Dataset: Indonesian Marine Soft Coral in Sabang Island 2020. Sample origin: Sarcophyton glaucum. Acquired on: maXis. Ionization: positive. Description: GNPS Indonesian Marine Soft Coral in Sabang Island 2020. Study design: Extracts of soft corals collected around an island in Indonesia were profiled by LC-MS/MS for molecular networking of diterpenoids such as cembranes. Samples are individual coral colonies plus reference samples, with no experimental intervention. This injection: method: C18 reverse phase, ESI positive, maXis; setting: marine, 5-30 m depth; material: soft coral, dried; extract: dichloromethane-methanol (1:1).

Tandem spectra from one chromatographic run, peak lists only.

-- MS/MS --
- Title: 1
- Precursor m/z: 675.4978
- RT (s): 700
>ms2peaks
[675.497:79]
[614.548:3]
[294.128:17]
[293.125:100]

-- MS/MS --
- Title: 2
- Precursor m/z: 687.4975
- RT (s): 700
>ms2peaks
[687.497:59]
[685.434:16]
[294.127:11]
[293.125:100]

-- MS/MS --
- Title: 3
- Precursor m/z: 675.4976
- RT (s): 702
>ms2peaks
[675.497:72]
[614.549:3]
[294.128:15]
[293.125:100]

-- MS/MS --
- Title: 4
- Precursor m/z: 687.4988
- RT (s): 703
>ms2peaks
[687.498:75]
[685.659:2]
[685.564:4]
[685.438:34]
[684.602:3]
[357.191:2]
[294.128:14]
[293.125:100]
[279.106:6]

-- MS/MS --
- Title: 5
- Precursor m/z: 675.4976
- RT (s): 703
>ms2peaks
[675.497:69]
[614.549:2]
[294.129:16]
[293.125:100]

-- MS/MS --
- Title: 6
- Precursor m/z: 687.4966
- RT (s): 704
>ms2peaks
[687.496:92]
[685.572:4]
[685.517:5]
[685.436:39]
[381.352:2]
[319.172:3]
[294.128:21]
[293.125:100]
[279.112:4]
[277.088:2]

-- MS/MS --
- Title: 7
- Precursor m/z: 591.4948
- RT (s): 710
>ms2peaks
[591.499:100]
[589.562:5]
[589.460:4]
[589.387:6]
[588.547:16]
[363.277:5]
[356.388:3]
[338.244:3]
[336.249:8]
[335.247:56]
[321.229:4]
[321.119:3]
[320.233:8]
[197.063:3]

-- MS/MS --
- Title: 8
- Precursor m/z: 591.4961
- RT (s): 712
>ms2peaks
[591.496:100]
[589.552:5]
[589.377:4]
[588.552:14]
[385.231:3]
[355.179:2]
[336.248:10]
[335.248:58]
[325.124:2]
[323.137:3]
[320.230:3]
[277.089:2]

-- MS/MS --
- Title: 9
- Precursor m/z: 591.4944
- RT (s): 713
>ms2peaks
[591.496:100]
[589.551:7]
[589.487:5]
[589.392:13]
[589.287:7]
[588.549:27]
[356.384:6]
[336.256:22]
[335.247:91]
[226.936:6]

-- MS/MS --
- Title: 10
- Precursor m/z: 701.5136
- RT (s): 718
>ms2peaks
[701.514:77]
[321.156:3]
[294.129:13]
[293.125:100]
[291.112:3]

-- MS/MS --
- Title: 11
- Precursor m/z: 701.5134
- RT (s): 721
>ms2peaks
[701.513:81]
[294.128:14]
[293.125:100]

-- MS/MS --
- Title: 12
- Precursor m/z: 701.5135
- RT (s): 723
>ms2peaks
[701.513:87]
[294.128:15]
[293.125:100]

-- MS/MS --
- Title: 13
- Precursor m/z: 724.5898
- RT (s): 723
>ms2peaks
[724.585:46]
[722.558:100]
[722.489:10]
[686.443:21]
[685.439:69]
[410.386:12]
[409.377:24]
[345.195:13]
[311.264:15]
[255.195:14]
[221.103:14]
[123.018:9]
[104.081:34]
[97.075:14]

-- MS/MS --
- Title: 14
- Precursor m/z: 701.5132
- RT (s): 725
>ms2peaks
[701.513:82]
[294.128:15]
[293.125:100]

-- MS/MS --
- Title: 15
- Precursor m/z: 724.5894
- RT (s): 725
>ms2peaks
[724.586:63]
[722.555:100]
[721.479:17]
[686.444:22]
[685.436:64]
[410.375:10]
[409.380:31]
[312.269:12]
[311.270:18]
[255.198:20]
[239.115:27]
[132.079:10]
[104.082:23]
[95.057:10]

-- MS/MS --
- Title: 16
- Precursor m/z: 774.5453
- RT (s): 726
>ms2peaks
[774.545:100]
[772.575:44]
[771.627:16]
[732.505:56]
[731.501:91]
[634.527:15]
[633.523:37]
[611.543:11]
[463.219:22]
[307.290:20]
[184.054:19]
[163.989:62]
[145.977:11]
[120.942:28]

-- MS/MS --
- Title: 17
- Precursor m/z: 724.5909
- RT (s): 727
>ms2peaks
[722.556:100]
[686.426:8]
[685.438:51]
[495.264:6]
[409.374:18]
[347.175:6]
[345.190:13]
[239.112:10]
[221.104:7]
[218.905:6]
[203.161:8]
[158.943:12]
[132.079:30]
[104.080:28]

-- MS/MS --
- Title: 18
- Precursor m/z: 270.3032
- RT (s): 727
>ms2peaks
[270.303:100]
[268.257:2]
[256.090:2]
[230.126:3]
[227.242:4]
[226.237:26]
[187.207:5]
[186.203:38]
[184.189:2]
[158.171:2]
[119.060:2]
[114.104:3]
[102.101:3]
[83.057:5]

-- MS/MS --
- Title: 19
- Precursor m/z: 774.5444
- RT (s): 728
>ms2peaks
[774.546:94]
[772.576:21]
[733.506:11]
[732.506:55]
[731.500:100]
[634.526:21]
[633.522:41]
[611.540:10]
[463.217:25]
[307.289:24]
[184.056:20]
[163.988:66]
[145.976:12]
[120.942:29]

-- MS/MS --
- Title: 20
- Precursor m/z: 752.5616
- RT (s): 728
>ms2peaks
[689.504:5]
[612.545:6]
[611.540:9]
[393.291:6]
[392.286:29]
[362.268:26]
[361.266:100]
[349.192:5]
[307.290:12]
[294.305:7]
[203.164:10]
[133.079:4]
[129.032:5]
[119.060:4]

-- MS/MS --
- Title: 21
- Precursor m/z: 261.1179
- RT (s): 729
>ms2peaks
[261.118:100]
[206.103:6]
[185.026:7]
[161.074:11]
[145.056:5]
[133.077:7]
[124.062:5]
[109.080:6]
[95.058:6]

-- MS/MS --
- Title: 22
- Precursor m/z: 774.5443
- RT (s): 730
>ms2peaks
[774.545:100]
[772.577:18]
[733.507:11]
[732.506:47]
[731.501:95]
[634.527:19]
[633.524:34]
[611.541:12]
[463.218:26]
[307.289:17]
[184.055:26]
[163.989:58]
[145.976:9]
[120.942:27]

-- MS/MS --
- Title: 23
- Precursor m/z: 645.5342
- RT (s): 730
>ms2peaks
[627.523:5]
[522.513:6]
[521.510:39]
[520.506:100]
[518.492:5]
[504.502:5]
[503.499:36]
[502.496:88]
[500.479:6]
[281.256:5]
[280.252:29]
[265.259:14]
[264.256:68]
[262.240:5]

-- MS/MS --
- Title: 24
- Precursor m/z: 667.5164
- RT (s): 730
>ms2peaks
[667.516:100]
[665.502:9]
[562.506:7]
[561.503:41]
[560.501:90]
[558.489:6]
[544.496:6]
[543.492:26]
[542.488:76]
[540.474:4]
[520.509:3]
[502.495:3]
[147.992:87]
[129.980:17]

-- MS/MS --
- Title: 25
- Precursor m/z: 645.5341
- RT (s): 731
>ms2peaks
[522.513:7]
[521.510:37]
[520.507:98]
[518.489:8]
[504.502:7]
[503.499:38]
[502.496:100]
[500.481:9]
[281.257:6]
[280.252:33]
[265.260:18]
[264.256:87]
[262.241:6]
[121.077:5]

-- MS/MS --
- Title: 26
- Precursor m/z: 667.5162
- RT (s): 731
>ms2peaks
[667.516:100]
[665.501:8]
[562.508:5]
[561.503:33]
[560.500:80]
[558.486:7]
[544.495:5]
[543.492:27]
[542.489:74]
[540.472:7]
[148.995:3]
[147.992:91]
[129.979:17]
[101.945:4]

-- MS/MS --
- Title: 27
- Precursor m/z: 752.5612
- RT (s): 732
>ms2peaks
[689.498:27]
[612.543:5]
[611.541:9]
[546.259:5]
[393.290:7]
[392.286:28]
[362.269:26]
[361.266:100]
[307.288:13]
[294.305:9]
[203.162:11]
[133.078:6]
[121.077:5]
[119.061:5]

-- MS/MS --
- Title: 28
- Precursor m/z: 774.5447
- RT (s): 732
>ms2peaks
[774.544:89]
[772.574:16]
[733.509:10]
[732.505:52]
[731.501:100]
[634.528:18]
[633.521:39]
[611.537:10]
[463.219:22]
[307.290:17]
[226.936:34]
[184.055:73]
[163.988:58]
[120.942:28]

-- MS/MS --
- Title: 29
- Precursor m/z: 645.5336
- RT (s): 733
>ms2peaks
[522.512:7]
[521.510:35]
[520.506:95]
[518.490:10]
[504.502:7]
[503.500:38]
[502.495:100]
[500.479:8]
[281.255:6]
[280.252:33]
[265.259:17]
[264.256:81]
[262.240:6]
[256.252:5]

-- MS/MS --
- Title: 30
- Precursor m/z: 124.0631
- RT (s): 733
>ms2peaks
[124.063:100]
[122.074:7]
[108.040:2]
[107.036:13]
[106.039:2]
[84.035:2]
[83.032:30]
[79.024:2]

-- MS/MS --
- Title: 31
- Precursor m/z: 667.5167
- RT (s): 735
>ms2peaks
[667.516:86]
[665.506:10]
[622.031:8]
[562.508:7]
[561.503:34]
[560.499:75]
[559.490:5]
[558.481:11]
[544.494:6]
[543.491:28]
[542.489:73]
[540.473:14]
[147.992:100]
[129.979:17]

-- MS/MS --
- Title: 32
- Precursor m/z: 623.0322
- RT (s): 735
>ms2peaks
[623.031:100]
[558.016:29]
[541.007:9]
[540.004:82]
[477.985:31]
[475.990:17]
[457.978:4]
[455.983:14]
[415.966:9]
[413.972:11]
[393.964:14]
[351.951:5]
[331.944:9]
[289.932:4]

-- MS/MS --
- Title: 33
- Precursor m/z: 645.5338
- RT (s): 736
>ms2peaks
[522.513:6]
[521.509:37]
[520.507:99]
[519.494:5]
[518.490:13]
[504.502:6]
[503.499:41]
[502.495:100]
[500.480:14]
[281.255:7]
[280.252:38]
[265.259:17]
[264.256:86]
[262.240:10]

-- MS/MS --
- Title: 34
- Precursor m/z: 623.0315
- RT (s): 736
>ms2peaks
[623.032:100]
[558.015:24]
[541.008:9]
[540.004:76]
[477.985:27]
[475.991:16]
[457.980:5]
[455.984:13]
[415.966:9]
[413.969:11]
[393.964:17]
[351.954:6]
[331.944:9]
[269.925:5]

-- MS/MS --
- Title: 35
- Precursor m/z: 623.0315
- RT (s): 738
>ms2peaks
[623.031:100]
[558.015:30]
[541.008:10]
[540.005:90]
[477.986:33]
[475.990:18]
[457.980:5]
[455.983:18]
[415.967:11]
[413.972:11]
[393.964:21]
[351.952:7]
[331.945:10]
[289.933:5]

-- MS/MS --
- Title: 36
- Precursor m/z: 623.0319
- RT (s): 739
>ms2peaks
[623.032:100]
[558.015:28]
[541.007:11]
[540.004:90]
[477.984:34]
[475.990:18]
[457.980:6]
[455.983:17]
[415.968:12]
[413.971:13]
[393.964:20]
[351.953:8]
[331.945:11]
[289.931:5]

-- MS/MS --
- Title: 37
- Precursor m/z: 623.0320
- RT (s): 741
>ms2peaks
[623.032:100]
[558.015:29]
[541.008:8]
[540.004:83]
[477.985:31]
[475.990:18]
[457.980:4]
[455.984:17]
[415.967:11]
[413.972:11]
[393.965:16]
[351.951:7]
[331.945:9]
[289.932:6]

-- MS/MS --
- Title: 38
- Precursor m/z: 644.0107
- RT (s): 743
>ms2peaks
[644.011:53]
[521.509:37]
[520.507:78]
[518.488:13]
[503.500:39]
[502.496:100]
[500.478:18]
[343.215:15]
[341.201:25]
[339.182:15]
[327.219:48]
[325.205:20]
[280.251:23]
[264.257:48]

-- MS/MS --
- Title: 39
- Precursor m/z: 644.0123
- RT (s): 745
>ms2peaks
[644.010:98]
[521.510:36]
[520.508:81]
[503.496:23]
[502.496:68]
[500.478:26]
[343.214:20]
[341.202:37]
[339.183:62]
[327.220:100]
[325.202:40]
[280.249:29]
[264.257:70]
[232.916:19]

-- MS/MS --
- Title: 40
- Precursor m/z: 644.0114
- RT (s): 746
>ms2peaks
[644.010:100]
[521.512:14]
[520.507:42]
[518.484:13]
[502.498:51]
[343.217:27]
[341.200:51]
[340.187:12]
[339.187:32]
[328.217:13]
[327.220:78]
[325.205:19]
[280.253:12]
[264.255:30]

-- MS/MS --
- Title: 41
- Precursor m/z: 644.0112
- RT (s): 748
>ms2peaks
[644.010:100]
[520.504:30]
[503.493:9]
[502.491:31]
[344.219:10]
[343.214:31]
[341.199:39]
[339.183:30]
[337.172:13]
[328.226:9]
[327.218:90]
[325.202:22]
[280.251:10]
[264.257:24]

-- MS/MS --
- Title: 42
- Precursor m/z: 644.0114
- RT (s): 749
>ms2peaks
[644.007:100]
[520.505:7]
[502.495:9]
[344.220:4]
[343.214:22]
[341.198:27]
[340.189:9]
[339.184:32]
[337.167:4]
[328.224:21]
[327.220:58]
[326.206:4]
[325.205:17]
[280.251:5]
